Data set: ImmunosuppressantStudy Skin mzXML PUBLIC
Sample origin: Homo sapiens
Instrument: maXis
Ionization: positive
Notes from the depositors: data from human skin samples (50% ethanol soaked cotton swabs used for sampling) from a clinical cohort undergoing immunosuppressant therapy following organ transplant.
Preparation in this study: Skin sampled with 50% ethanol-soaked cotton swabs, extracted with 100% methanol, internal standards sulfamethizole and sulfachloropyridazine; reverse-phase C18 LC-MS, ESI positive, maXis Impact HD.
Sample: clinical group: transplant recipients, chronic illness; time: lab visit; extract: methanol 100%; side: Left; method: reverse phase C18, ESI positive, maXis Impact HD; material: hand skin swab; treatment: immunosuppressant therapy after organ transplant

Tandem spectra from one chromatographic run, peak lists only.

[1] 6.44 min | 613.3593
  531.3851 : 999
  532.3898 : 358
  147.0484 : 129
  133.0870 : 128
  119.0542 : 106
  89.0620 : 89
  177.1134 : 83
  225.0460 : 71
  223.0641 : 61
  533.3896 : 60
  207.1052 : 57
  533.3101 : 56
  145.0688 : 47
  167.0551 : 45
  189.0936 : 40
  251.1343 : 40
  87.0465 : 36
  319.2179 : 33
  224.0644 : 33
  131.0735 : 32
  191.1069 : 32
  163.0806 : 32
  165.0565 : 31
  249.0914 : 31
  251.0628 : 29
  227.0357 : 29
  286.3127 : 29
  227.1273 : 28

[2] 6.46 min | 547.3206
  119.0530 : 999
  133.0873 : 686
  89.0611 : 580
  225.0446 : 504
  163.0800 : 382
  207.1049 : 287
  223.0642 : 258
  177.1133 : 248
  147.0473 : 244
  145.0681 : 208
  103.0225 : 201
  251.1319 : 189
  497.3152 : 175
  165.0576 : 155
  545.3826 : 155
  545.4020 : 149
  177.0397 : 146
  226.0455 : 136
  77.0064 : 134
  95.0863 : 124
  115.0770 : 124
  139.1081 : 124
  151.1169 : 124
  207.0324 : 124
  120.0569 : 122
  221.1375 : 116
  233.1261 : 116
  547.3161 : 108

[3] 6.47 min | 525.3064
  133.0870 : 999
  147.0478 : 968
  119.0549 : 888
  207.1058 : 774
  89.0612 : 674
  225.0448 : 659
  227.1298 : 448
  337.2737 : 415
  223.0630 : 409
  163.0800 : 390
  145.0679 : 292
  107.0846 : 278
  226.0417 : 267
  245.1413 : 267
  299.0589 : 231
  148.0526 : 228
  177.1129 : 217
  228.1351 : 206
  195.0496 : 195
  193.1585 : 186
  189.1000 : 178
  167.0640 : 175
  191.0734 : 167
  90.0647 : 164
  281.1521 : 161
  109.1047 : 156
  147.1155 : 156
  401.2338 : 156

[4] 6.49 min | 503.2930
  501.3721 : 999
  147.0488 : 215
  159.1024 : 158
  133.0841 : 142
  119.0532 : 136
  453.2922 : 127
  299.0586 : 125
  163.0807 : 120
  109.1027 : 114
  177.1073 : 110
  225.0454 : 103
  75.0271 : 99
  226.0420 : 94
  261.1039 : 94
  209.1269 : 90
  194.9978 : 83
  235.1285 : 83
  145.0732 : 81
  500.3443 : 81
  201.0951 : 79
  427.2978 : 79
  453.8035 : 79
  149.0992 : 77
  147.1191 : 75
  281.0185 : 75
  233.0828 : 72
  295.1597 : 72
  460.8108 : 72

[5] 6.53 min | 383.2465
  327.0798 : 999
  233.0343 : 129
  251.0425 : 122
  324.3231 : 110
  105.0701 : 103
  328.0809 : 87
  128.1099 : 84
  94.9563 : 82
  107.0739 : 82
  137.1013 : 82
  215.0286 : 82
  85.1023 : 80
  381.3315 : 77
  120.0563 : 75
  125.0094 : 75
  197.1926 : 75
  103.0852 : 72
  142.9987 : 72
  168.0559 : 72
  256.1207 : 61
  152.0642 : 59

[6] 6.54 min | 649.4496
  649.4492 : 999
  647.3401 : 395
  133.0879 : 30
  527.3925 : 27
  134.0896 : 12
  189.1164 : 11
  107.0871 : 11
  177.1113 : 10
  286.3107 : 10
  283.1760 : 10
  184.0725 : 9
  178.1134 : 9

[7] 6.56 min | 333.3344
  240.2685 : 999
  91.0555 : 859
  241.2713 : 312
  92.0600 : 194
  333.3371 : 146
  109.0323 : 89
  184.0709 : 81
  94.0773 : 79
  102.0445 : 76
  179.0665 : 74
  255.1753 : 74
  171.1013 : 72
  99.0434 : 70
  137.0956 : 70
  314.2492 : 70
  203.1458 : 68
  123.1151 : 65
  261.1877 : 65
  91.0820 : 61
  242.2790 : 55

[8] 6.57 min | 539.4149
  457.3483 : 999
  458.3532 : 433
  255.2304 : 142
  459.3541 : 138
  89.0615 : 129
  133.0883 : 121
  93.0717 : 57
  177.1129 : 42
  471.2373 : 42
  145.0677 : 40
  471.3464 : 38
  263.1787 : 37
  109.1012 : 36
  265.1634 : 35
  117.0425 : 34
  124.0826 : 33
  425.3777 : 33
  258.0592 : 31
  95.0494 : 31
  107.0883 : 31
  125.0624 : 31
  189.1092 : 31
  457.4266 : 31
  99.0830 : 30
  144.0819 : 30
  181.1239 : 30
  299.2073 : 30
  403.2876 : 30

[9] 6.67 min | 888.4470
  133.0866 : 999
  207.1051 : 750
  119.0532 : 653
  251.1314 : 641
  163.0795 : 607
  177.1132 : 603
  355.0689 : 553
  89.0610 : 455
  147.0480 : 416
  888.4436 : 404
  557.3337 : 254
  159.1031 : 253
  189.0955 : 250
  295.1588 : 217
  299.0679 : 198
  559.2845 : 197
  457.3461 : 196
  221.1386 : 183
  285.0093 : 179
  356.0709 : 174
  191.0747 : 166
  233.1191 : 153
  252.1338 : 137
  165.0595 : 129
  515.2736 : 122
  87.0472 : 121
  339.1809 : 115
  357.0678 : 115

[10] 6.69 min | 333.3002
  240.2685 : 999
  91.0568 : 748
  241.2721 : 310
  105.0355 : 95
  92.0569 : 88
  97.1029 : 88
  256.2073 : 83
  136.1135 : 80
  147.1197 : 80
  207.2108 : 80
  123.1197 : 78
  125.0629 : 76
  159.1202 : 73
  229.0692 : 73
  149.0621 : 62

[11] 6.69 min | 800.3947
  207.1051 : 999
  119.0526 : 739
  163.0789 : 733
  133.0878 : 717
  251.1327 : 555
  147.0480 : 503
  89.0609 : 478
  355.0705 : 423
  177.1131 : 369
  469.2820 : 323
  145.0690 : 227
  189.0945 : 220
  800.3929 : 172
  233.1223 : 170
  299.0625 : 170
  159.1008 : 161
  295.1562 : 158
  221.1397 : 144
  165.0584 : 139
  252.1352 : 133
  356.0725 : 132
  208.1071 : 128
  285.0106 : 125
  115.0771 : 106
  167.0555 : 105
  470.2897 : 105
  148.0493 : 102
  87.0476 : 97

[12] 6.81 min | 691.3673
  691.3669 : 999
  571.4162 : 29
  591.4280 : 20
  589.4293 : 19
  590.4321 : 17
  572.4138 : 13
  184.0745 : 12
  227.1266 : 11
  592.4352 : 10
  133.0845 : 8
  689.4448 : 8
  283.2614 : 7
  689.3796 : 7
  573.4230 : 7
  125.0972 : 7
  253.1593 : 6
  177.1129 : 6
  189.1119 : 6
  643.4432 : 5
  137.1399 : 5
  687.4664 : 5
  209.1587 : 5
  262.1219 : 5

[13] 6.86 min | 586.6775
  133.0873 : 999
  177.1118 : 660
  299.0621 : 488
  89.0610 : 396
  221.1377 : 260
  281.0491 : 209
  119.0530 : 195
  225.0444 : 194
  145.0675 : 188
  87.0452 : 184
  189.0925 : 184
  300.0623 : 181
  115.0765 : 180
  283.1740 : 180
  147.0479 : 178
  163.0806 : 173
  102.0673 : 146
  327.1982 : 129
  251.1320 : 128
  144.0769 : 123
  188.1062 : 123
  207.1058 : 120
  301.0610 : 117
  409.3470 : 115
  159.1040 : 113
  239.1469 : 102
  525.2839 : 102
  131.0687 : 98

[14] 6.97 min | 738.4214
  133.0867 : 999
  89.0609 : 797
  299.0621 : 699
  119.0534 : 675
  177.1120 : 531
  207.1041 : 487
  147.0478 : 367
  163.0791 : 351
  251.1323 : 293
  189.0948 : 228
  115.0756 : 206
  145.0679 : 196
  300.0647 : 191
  221.1387 : 188
  167.0553 : 185
  281.0537 : 180
  87.0452 : 177
  295.1576 : 175
  159.1016 : 157
  164.0836 : 144
  233.1231 : 132
  297.0826 : 124
  735.4729 : 116
  191.0734 : 103
  731.3368 : 100
  557.3231 : 99
  134.0872 : 98
  252.1346 : 92

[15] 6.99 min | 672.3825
  133.0868 : 999
  119.0535 : 552
  299.0621 : 552
  207.1054 : 546
  147.0480 : 541
  89.0610 : 434
  163.0791 : 366
  177.1129 : 362
  251.1315 : 256
  167.0559 : 209
  189.0942 : 195
  145.0681 : 149
  115.0773 : 144
  159.1018 : 132
  195.0509 : 110
  281.0521 : 110
  300.0620 : 107
  221.1385 : 106
  297.0817 : 101
  233.1205 : 100
  295.1563 : 90
  149.0453 : 82
  191.0742 : 68
  134.0895 : 68
  225.0449 : 67
  205.1266 : 66
  301.0591 : 62
  283.1754 : 61

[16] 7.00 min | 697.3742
  133.0870 : 999
  119.0532 : 698
  177.1122 : 675
  89.0610 : 623
  299.0612 : 585
  163.0794 : 560
  147.0480 : 529
  207.1059 : 527
  167.0556 : 352
  251.1321 : 342
  145.0690 : 311
  189.0954 : 294
  115.0765 : 170
  300.0589 : 160
  225.0407 : 157
  687.3076 : 150
  297.0830 : 142
  134.0904 : 141
  144.0777 : 130
  149.0440 : 129
  355.0731 : 128
  221.1382 : 127
  295.1599 : 126
  178.1151 : 121
  191.0747 : 121
  131.0704 : 109
  281.0500 : 107
  187.1169 : 104

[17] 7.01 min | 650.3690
  133.0867 : 999
  119.0533 : 689
  147.0482 : 656
  299.0619 : 652
  207.1054 : 638
  163.0785 : 522
  89.0613 : 418
  177.1127 : 356
  251.1323 : 288
  145.0682 : 239
  300.0621 : 236
  189.0949 : 222
  167.0560 : 183
  281.0524 : 179
  159.1014 : 165
  115.0768 : 144
  191.0743 : 142
  225.0427 : 138
  195.0503 : 134
  149.0462 : 116
  297.0825 : 110
  295.1563 : 109
  233.1210 : 98
  221.1384 : 94
  301.0597 : 91
  165.0591 : 85
  573.4335 : 83
  120.0546 : 82

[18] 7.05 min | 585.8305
  299.0618 : 999
  119.0532 : 973
  147.0484 : 926
  133.0868 : 858
  207.1048 : 669
  163.0794 : 618
  89.0611 : 545
  251.1304 : 504
  145.0691 : 279
  189.0945 : 278
  167.0563 : 275
  177.1137 : 248
  300.0618 : 189
  281.0518 : 182
  225.0439 : 162
  301.0595 : 158
  195.0498 : 141
  165.0581 : 132
  148.0500 : 128
  191.0740 : 122
  87.0459 : 122
  208.1077 : 118
  169.0349 : 110
  120.0553 : 107
  297.0821 : 105
  115.0766 : 102

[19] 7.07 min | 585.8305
  119.0539 : 999
  133.0874 : 937
  299.0614 : 654
  147.0481 : 651
  89.0609 : 644
  207.1058 : 488
  163.0796 : 440
  167.0554 : 414
  177.1125 : 373
  251.1310 : 296
  300.0604 : 243
  145.0688 : 203
  189.0936 : 201
  195.0505 : 174
  121.0336 : 152
  169.0354 : 147
  281.0521 : 143
  225.0447 : 141
  115.0773 : 133
  301.0604 : 122
  149.0461 : 108
  134.0876 : 105
  555.2191 : 98
  148.0497 : 94
  221.1413 : 93

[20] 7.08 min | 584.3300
  299.0618 : 999
  133.0872 : 993
  119.0533 : 954
  89.0610 : 894
  147.0483 : 737
  207.1051 : 652
  167.0555 : 547
  163.0789 : 519
  251.1315 : 406
  281.0515 : 403
  177.1118 : 365
  189.0943 : 343
  145.0700 : 323
  300.0646 : 300
  195.0513 : 263
  225.0429 : 192
  159.1028 : 128
  208.1061 : 123
  77.0073 : 122
  90.0644 : 115
  115.0766 : 111
  87.0435 : 110
  301.0626 : 110
  165.0592 : 109
  187.1147 : 109
  293.1762 : 109
  249.1511 : 108
  302.0609 : 106

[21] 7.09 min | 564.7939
  299.0613 : 999
  133.0873 : 847
  89.0610 : 789
  119.0531 : 759
  167.0558 : 677
  485.3811 : 671
  147.0477 : 603
  163.0792 : 583
  207.1040 : 538
  225.0412 : 427
  177.1115 : 330
  300.0600 : 326
  251.1297 : 324
  486.3843 : 298
  149.0477 : 223
  121.0334 : 217
  165.0591 : 210
  189.0956 : 210
  221.1373 : 193
  120.0546 : 189
  145.0666 : 163
  539.1958 : 163
  281.0518 : 159

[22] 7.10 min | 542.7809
  119.0536 : 999
  147.0485 : 749
  299.0596 : 668
  89.0612 : 512
  163.0792 : 415
  133.0870 : 412
  207.1043 : 380
  281.0486 : 320
  145.0689 : 318
  251.1298 : 301
  300.0610 : 274
  167.0555 : 249
  165.0581 : 202
  169.0352 : 180
  195.0500 : 173
  120.0535 : 171
  189.0945 : 168
  177.1120 : 165
  301.0622 : 158
  539.1928 : 158
  149.0460 : 153
  225.0446 : 133
  467.1542 : 124

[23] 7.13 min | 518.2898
  515.3531 : 999
  441.3576 : 524
  516.3585 : 384
  299.0640 : 268
  119.0539 : 219
  89.0609 : 168
  133.0874 : 159
  149.0409 : 158
  195.0501 : 146
  251.1324 : 135
  163.0768 : 126
  301.0624 : 125
  195.1250 : 123
  177.1139 : 118
  85.1005 : 115
  167.0556 : 110
  300.0622 : 110
  147.0471 : 107
  145.0670 : 99
  169.0372 : 92
  515.3056 : 89
  511.1781 : 87
  111.0438 : 85
  121.0482 : 84
  207.1019 : 84
  211.1478 : 79
  187.1122 : 77
  181.0855 : 67

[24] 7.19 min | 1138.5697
  133.0868 : 999
  1138.5668 : 806
  207.1054 : 553
  251.1311 : 529
  177.1132 : 472
  147.0480 : 418
  89.0610 : 341
  189.0949 : 320
  733.4370 : 316
  163.0792 : 309
  359.0274 : 293
  223.0650 : 274
  119.0538 : 233
  159.1018 : 211
  429.0896 : 177
  115.0769 : 156
  221.1377 : 154
  355.0679 : 152
  295.1554 : 136
  339.1838 : 127
  225.0454 : 124
  265.1652 : 114
  734.4418 : 108
  131.0720 : 105
  360.0310 : 103
  145.0696 : 100
  691.3913 : 99
  233.1213 : 97

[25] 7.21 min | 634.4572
  634.4579 : 999
  631.3426 : 41
  632.3469 : 28
  89.0596 : 19
  133.0874 : 17
  184.0726 : 16
  335.1773 : 16
  631.4160 : 14
  632.4290 : 14

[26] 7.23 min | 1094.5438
  133.0872 : 999
  207.1043 : 434
  1094.5436 : 410
  163.0790 : 403
  251.1319 : 365
  177.1133 : 352
  159.1029 : 244
  119.0536 : 229
  147.0486 : 216
  359.0281 : 208
  223.0638 : 205
  689.4137 : 174
  189.0955 : 168
  89.0609 : 162
  145.0690 : 159
  131.0720 : 133
  115.0757 : 110
  647.3672 : 107
  429.0894 : 105
  221.1383 : 99
  360.0305 : 97
  175.0992 : 89
  203.1290 : 87
  233.1198 : 86
  295.1556 : 82
  225.0459 : 79
  690.4144 : 72
  339.1804 : 70

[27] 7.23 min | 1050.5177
  133.0871 : 999
  1050.5154 : 680
  207.1054 : 588
  251.1314 : 428
  177.1132 : 403
  163.0793 : 397
  147.0478 : 340
  89.0614 : 299
  119.0537 : 284
  189.0945 : 242
  645.3866 : 235
  359.0291 : 198
  159.1030 : 196
  223.0657 : 143
  175.0963 : 142
  233.1203 : 142
  429.0877 : 140
  355.0700 : 128
  115.0768 : 122
  145.0691 : 112
  295.1563 : 112
  603.3401 : 97
  646.3892 : 96
  221.1395 : 95
  208.1082 : 92
  131.0722 : 87
  191.0743 : 86
  231.1405 : 83

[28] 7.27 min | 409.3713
  133.0861 : 999
  195.1235 : 718
  89.0603 : 700
  327.0764 : 561
  107.0723 : 262
  328.0798 : 258
  147.1181 : 244
  369.1214 : 216
  233.0371 : 203
  85.1042 : 180
  327.1282 : 175
  163.1496 : 166
  222.0428 : 166
  81.0711 : 157
  177.1146 : 157
  213.1668 : 157
  79.0558 : 152
  184.0739 : 152
  270.1954 : 152
  113.1345 : 147
  131.0228 : 147
  194.0427 : 147
  279.1559 : 147
  139.0755 : 143
  196.1322 : 143
  159.1203 : 138
  171.0625 : 138
  247.2440 : 138

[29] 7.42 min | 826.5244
  823.5754 : 999
  824.5771 : 894
  133.0871 : 172
  207.1067 : 126
  824.4185 : 99
  163.0774 : 85
  824.9111 : 78
  177.1137 : 71
  119.0532 : 66
  147.0466 : 64
  823.4240 : 53
  239.0981 : 46
  184.0757 : 45
  227.1288 : 44
  89.0605 : 42
  283.1842 : 40
  826.5207 : 40
  208.1030 : 38
  145.0742 : 36
  249.1419 : 36
  355.0698 : 35
  178.1132 : 34
  185.1166 : 30
  504.3305 : 30
  189.0967 : 30
  359.0297 : 30
  251.1259 : 29
  501.2538 : 29

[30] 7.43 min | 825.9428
  823.5735 : 999
  133.0874 : 314
  824.4154 : 256
  147.0482 : 195
  207.1058 : 184
  163.0793 : 178
  119.0524 : 148
  177.1128 : 143
  251.1311 : 116
  89.0611 : 115
  115.0788 : 82
  189.0941 : 72
  300.0587 : 71
  159.1026 : 62
  145.0686 : 59
  191.0769 : 52
  117.0908 : 50
  355.0688 : 50
  299.0632 : 45
  144.0757 : 43
  89.0430 : 40
  295.1558 : 40
  184.0745 : 39
  281.0507 : 38
  221.1433 : 36
  265.1506 : 36
  134.0906 : 36
  823.7018 : 36

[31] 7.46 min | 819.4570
  133.0872 : 999
  177.1126 : 453
  89.0612 : 443
  207.1056 : 435
  119.0537 : 383
  147.0481 : 363
  163.0791 : 346
  251.1317 : 337
  355.0701 : 298
  189.0945 : 211
  159.1019 : 169
  145.0688 : 127
  115.0764 : 127
  221.1393 : 116
  356.0707 : 111
  371.1015 : 108
  233.1208 : 100
  295.1564 : 88
  167.0567 : 87
  299.0623 : 83
  208.1069 : 72
  283.1762 : 71
  87.0453 : 67
  265.1644 : 65
  131.0715 : 58
  134.0901 : 58
  285.0089 : 58
  195.0511 : 57

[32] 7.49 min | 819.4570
  133.0871 : 999
  207.1053 : 709
  177.1130 : 702
  89.0611 : 639
  119.0528 : 574
  163.0795 : 555
  147.0475 : 518
  355.0703 : 490
  189.0953 : 329
  251.1315 : 299
  145.0697 : 277
  159.1020 : 257
  233.1210 : 220
  115.0769 : 203
  221.1384 : 190
  167.0567 : 159
  87.0461 : 144
  356.0699 : 140
  299.0612 : 139
  195.0497 : 137
  371.0991 : 110
  175.0972 : 104
  231.1381 : 102
  191.0746 : 101
  131.0716 : 100
  208.1071 : 98
  357.0677 : 97
  252.1325 : 94

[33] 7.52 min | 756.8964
  133.0872 : 999
  89.0611 : 529
  119.0535 : 475
  147.0483 : 452
  207.1055 : 440
  177.1125 : 391
  163.0795 : 353
  355.0703 : 285
  251.1317 : 276
  189.0948 : 192
  145.0687 : 148
  159.1027 : 143
  221.1384 : 136
  115.0768 : 128
  356.0715 : 125
  299.0622 : 116
  144.0774 : 114
  167.0564 : 109
  233.1211 : 102
  239.0954 : 91
  285.0094 : 89
  208.1063 : 77
  166.0907 : 76
  149.0454 : 75
  295.1562 : 72
  357.0677 : 72
  223.0643 : 69
  134.0900 : 69

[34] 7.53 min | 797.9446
  133.0861 : 999
  355.0704 : 587
  207.1047 : 488
  147.0496 : 481
  177.1120 : 435
  119.0542 : 390
  89.0608 : 380
  163.0777 : 307
  251.1314 : 286
  159.1036 : 232
  189.0920 : 224
  131.0701 : 215
  356.0741 : 202
  285.0127 : 177
  165.0574 : 174
  167.0557 : 174
  233.1184 : 172
  359.0314 : 163
  208.1052 : 145
  339.1787 : 145
  120.0554 : 142
  145.0683 : 137
  195.0501 : 135
  357.0655 : 131
  331.1738 : 130
  373.0992 : 128
  252.1326 : 122
  101.0631 : 115

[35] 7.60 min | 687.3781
  133.0868 : 999
  207.1049 : 839
  147.0479 : 704
  119.0533 : 668
  163.0794 : 528
  355.0702 : 509
  89.0613 : 500
  177.1129 : 427
  251.1308 : 343
  145.0682 : 271
  299.0616 : 258
  189.0941 : 255
  167.0558 : 223
  159.1027 : 200
  285.0101 : 177
  356.0690 : 172
  233.1210 : 157
  195.0511 : 131
  149.0451 : 127
  115.0768 : 127
  225.0435 : 126
  221.1384 : 117
  208.1074 : 107
  165.0582 : 102
  357.0695 : 101
  239.0958 : 99
  191.0739 : 99
  295.1561 : 94

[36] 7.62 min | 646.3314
  133.0870 : 999
  119.0533 : 991
  147.0482 : 826
  207.1053 : 742
  89.0609 : 709
  163.0792 : 605
  355.0696 : 474
  167.0560 : 389
  251.1311 : 388
  177.1126 : 341
  299.0626 : 309
  145.0684 : 237
  189.0945 : 236
  239.0947 : 216
  285.0110 : 204
  356.0695 : 187
  149.0455 : 175
  225.0436 : 171
  357.0679 : 166
  233.1211 : 142
  195.0505 : 139
  165.0586 : 119
  115.0767 : 118

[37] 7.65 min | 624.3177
  622.0281 : 999
  119.0530 : 547
  133.0867 : 490
  147.0480 : 467
  89.0610 : 367
  163.0794 : 268
  207.1049 : 249
  355.0698 : 227
  167.0562 : 224
  251.1307 : 190
  177.1134 : 175
  239.0935 : 144
  540.0067 : 141
  299.0620 : 129
  356.0693 : 117
  189.0940 : 101
  195.0503 : 92
  149.0462 : 90
  145.0684 : 79
  285.0120 : 79
  225.0436 : 75

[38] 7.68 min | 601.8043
  133.0868 : 999
  119.0535 : 982
  163.0795 : 759
  147.0480 : 701
  89.0610 : 619
  355.0685 : 597
  207.1064 : 595
  167.0560 : 457
  251.1313 : 441
  177.1125 : 409
  285.0110 : 286
  189.0965 : 281
  145.0682 : 260
  299.0631 : 233
  195.0503 : 225
  149.0440 : 206
  239.0922 : 201
  165.0570 : 186
  251.0596 : 181
  77.0073 : 173
  121.0313 : 159
  301.0574 : 151
  225.0435 : 145
  120.0536 : 142
  356.0716 : 138
  148.0476 : 132
  585.2050 : 131

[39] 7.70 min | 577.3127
  207.1046 : 999
  133.0866 : 686
  119.0527 : 685
  89.0609 : 622
  147.0480 : 537
  163.0790 : 366
  167.0556 : 356
  355.0718 : 345
  145.0694 : 311
  299.0623 : 305
  575.3901 : 239
  313.2717 : 205
  177.1124 : 199
  77.0058 : 170
  189.0952 : 160
  148.0533 : 149
  225.0417 : 146
  356.0702 : 146
  87.0483 : 144
  251.1304 : 144
  208.1129 : 141
  285.0076 : 135
  195.0499 : 123
  239.0940 : 117
  120.0542 : 115
  169.0371 : 115
  199.1705 : 111
  509.2051 : 111

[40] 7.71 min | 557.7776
  119.0533 : 999
  133.0859 : 868
  207.1053 : 752
  147.0472 : 714
  167.0556 : 443
  163.0787 : 407
  89.0603 : 404
  355.0712 : 366
  251.1313 : 326
  233.1149 : 302
  285.0128 : 298
  225.0406 : 270
  145.0679 : 253
  299.0637 : 247
  149.0469 : 234
  195.0511 : 229
  120.0551 : 194
  239.0947 : 194
  356.0671 : 192
  349.1818 : 187
  240.0955 : 178
  115.0749 : 166
  191.0730 : 163
  177.1165 : 160

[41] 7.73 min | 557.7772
  299.0595 : 999
  133.0871 : 771
  119.0528 : 756
  167.0559 : 637
  89.0609 : 626
  355.0733 : 518
  555.3884 : 513
  147.0490 : 481
  313.2666 : 435
  233.1145 : 388
  351.2884 : 378
  303.0154 : 336
  251.1265 : 331
  483.3689 : 331
  207.1066 : 321
  261.1448 : 321
  189.0932 : 305
  239.0942 : 305
  552.3583 : 290
  195.0480 : 285
  145.0654 : 269
  225.0420 : 269
  227.2018 : 264
  311.3044 : 254
  77.0099 : 248
  532.0762 : 248
  395.2379 : 228
  511.1753 : 223

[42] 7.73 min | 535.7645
  167.0570 : 999
  119.0541 : 985
  207.1033 : 777
  147.0496 : 754
  133.0871 : 740
  355.0704 : 671
  163.0795 : 564
  169.0334 : 550
  145.0694 : 541
  89.0609 : 513
  251.1352 : 481
  225.0420 : 444
  299.0608 : 430
  285.0114 : 389
  77.0075 : 384
  300.0609 : 375
  239.0995 : 361
  267.0024 : 356
  149.0506 : 342
  165.0581 : 314
  359.0300 : 314
  420.8718 : 305
  301.0658 : 301
  75.0271 : 291
  208.1081 : 287
  281.0517 : 250

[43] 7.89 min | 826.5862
  311.2935 : 999
  299.0605 : 332
  823.3087 : 321
  312.2949 : 250
  227.2006 : 232
  359.0285 : 230
  824.3087 : 215
  171.1362 : 166
  355.0631 : 149
  167.0563 : 133
  133.0872 : 123
  177.1117 : 118
  341.0199 : 116
  344.9812 : 89
  810.5715 : 89
  89.0603 : 80
  453.3372 : 80
  281.0517 : 79
  361.0304 : 76
  429.0900 : 73
  97.1028 : 72
  189.1125 : 72
  225.0437 : 71
  211.1130 : 65
  213.1142 : 65
  445.1210 : 65
  342.0163 : 64
  227.0236 : 62

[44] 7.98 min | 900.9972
  133.0874 : 999
  177.1136 : 496
  207.1057 : 420
  89.0614 : 370
  147.0488 : 351
  251.1320 : 307
  119.0535 : 306
  163.0801 : 277
  159.1033 : 227
  233.1215 : 194
  189.0956 : 181
  115.0768 : 162
  221.1400 : 134
  145.0693 : 119
  223.0639 : 104
  359.0302 : 102
  429.0906 : 93
  87.0455 : 82
  295.1583 : 81
  283.1753 : 79
  167.0571 : 78
  131.0700 : 75
  341.0187 : 74
  355.0709 : 72
  175.0971 : 69
  117.0916 : 68
  231.1422 : 64
  208.1088 : 62

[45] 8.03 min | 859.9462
  133.0868 : 999
  177.1120 : 729
  119.0534 : 607
  89.0610 : 528
  207.1059 : 400
  163.0795 : 387
  147.0479 : 384
  189.0945 : 310
  251.1312 : 290
  115.0765 : 216
  159.1035 : 203
  167.0553 : 197
  145.0697 : 170
  221.1364 : 157
  134.0897 : 143
  429.0885 : 132
  144.0793 : 130
  359.0318 : 130
  295.1573 : 127
  208.1059 : 114
  225.0450 : 114
  299.0632 : 110
  283.1755 : 108
  166.0912 : 99
  203.1293 : 98
  430.0900 : 96
  175.0957 : 92
  90.0645 : 87

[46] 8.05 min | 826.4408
  795.8837 : 999
  795.3821 : 956
  133.0871 : 852
  207.1046 : 782
  89.0611 : 534
  147.0467 : 473
  163.0784 : 470
  796.3833 : 465
  119.0514 : 441
  177.1107 : 401
  189.0934 : 374
  796.8782 : 371
  167.0561 : 334
  251.1318 : 267
  227.2007 : 227
  295.1563 : 227
  190.0959 : 224
  233.1212 : 203
  115.0769 : 200
  356.0700 : 184
  221.1392 : 174
  795.9584 : 174
  165.0586 : 171
  245.1315 : 171
  178.1138 : 166
  429.0878 : 163
  225.0425 : 150
  373.0830 : 144

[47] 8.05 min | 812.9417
  133.0870 : 999
  207.1053 : 491
  147.0480 : 436
  177.1130 : 435
  163.0792 : 434
  119.0535 : 424
  89.0610 : 420
  251.1314 : 307
  189.0944 : 196
  359.0293 : 159
  115.0775 : 150
  145.0689 : 140
  159.1015 : 135
  429.0892 : 124
  221.1384 : 123
  233.1207 : 109
  87.0453 : 107
  167.0557 : 106
  355.0693 : 104
  295.1569 : 95
  223.0638 : 92
  299.0614 : 89
  225.0437 : 76
  195.0514 : 75
  341.0185 : 74
  208.1071 : 74
  205.1266 : 71
  252.1337 : 69

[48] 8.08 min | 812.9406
  133.0871 : 999
  207.1052 : 942
  119.0528 : 843
  177.1117 : 819
  147.0480 : 735
  163.0786 : 648
  89.0608 : 456
  429.0892 : 418
  227.2018 : 379
  251.1296 : 300
  233.1211 : 284
  359.0271 : 284
  226.0416 : 261
  361.0294 : 256
  134.0911 : 248
  167.0579 : 230
  239.0969 : 228
  177.0417 : 223
  355.0653 : 223
  299.0602 : 218
  115.0746 : 207
  360.0269 : 195
  811.3314 : 195
  208.1058 : 192
  175.0965 : 190
  751.3509 : 190
  133.1189 : 184
  283.1732 : 174

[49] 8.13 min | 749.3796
  133.0876 : 999
  119.0534 : 706
  147.0484 : 589
  207.1049 : 545
  251.1310 : 440
  163.0802 : 436
  239.0952 : 400
  177.1115 : 358
  89.0605 : 316
  167.0555 : 303
  223.0615 : 240
  299.0633 : 227
  189.0938 : 217
  359.0298 : 210
  165.0585 : 192
  361.0242 : 178
  233.1199 : 169
  225.0411 : 165
  145.0676 : 163
  355.0716 : 160
  747.5131 : 158
  159.1018 : 152
  191.0732 : 137
  429.0838 : 126
  283.1746 : 125
  300.0626 : 123
  134.0912 : 111
  187.1139 : 111

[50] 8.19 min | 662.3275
  133.0867 : 999
  119.0533 : 827
  147.0481 : 807
  207.1055 : 619
  89.0610 : 603
  163.0790 : 526
  167.0564 : 496
  239.0948 : 341
  251.1313 : 304
  225.0429 : 269
  149.0448 : 268
  177.1134 : 266
  145.0686 : 210
  299.0618 : 198
  189.0951 : 189
  359.0294 : 152
  355.0710 : 148

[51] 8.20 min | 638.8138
  119.0538 : 999
  133.0871 : 921
  147.0484 : 732
  89.0610 : 583
  207.1058 : 554
  167.0557 : 510
  163.0791 : 488
  225.0428 : 287
  251.1326 : 286
  239.0962 : 273
  355.0700 : 267
  359.0278 : 254
  299.0619 : 227
  149.0462 : 217
  177.1132 : 210
  145.0694 : 194
  189.0950 : 151
  195.0510 : 151
  115.0773 : 150
  223.0643 : 148
  341.0179 : 138
  360.0284 : 123
  165.0584 : 113
  120.0558 : 108
  361.0277 : 102
  252.1320 : 97
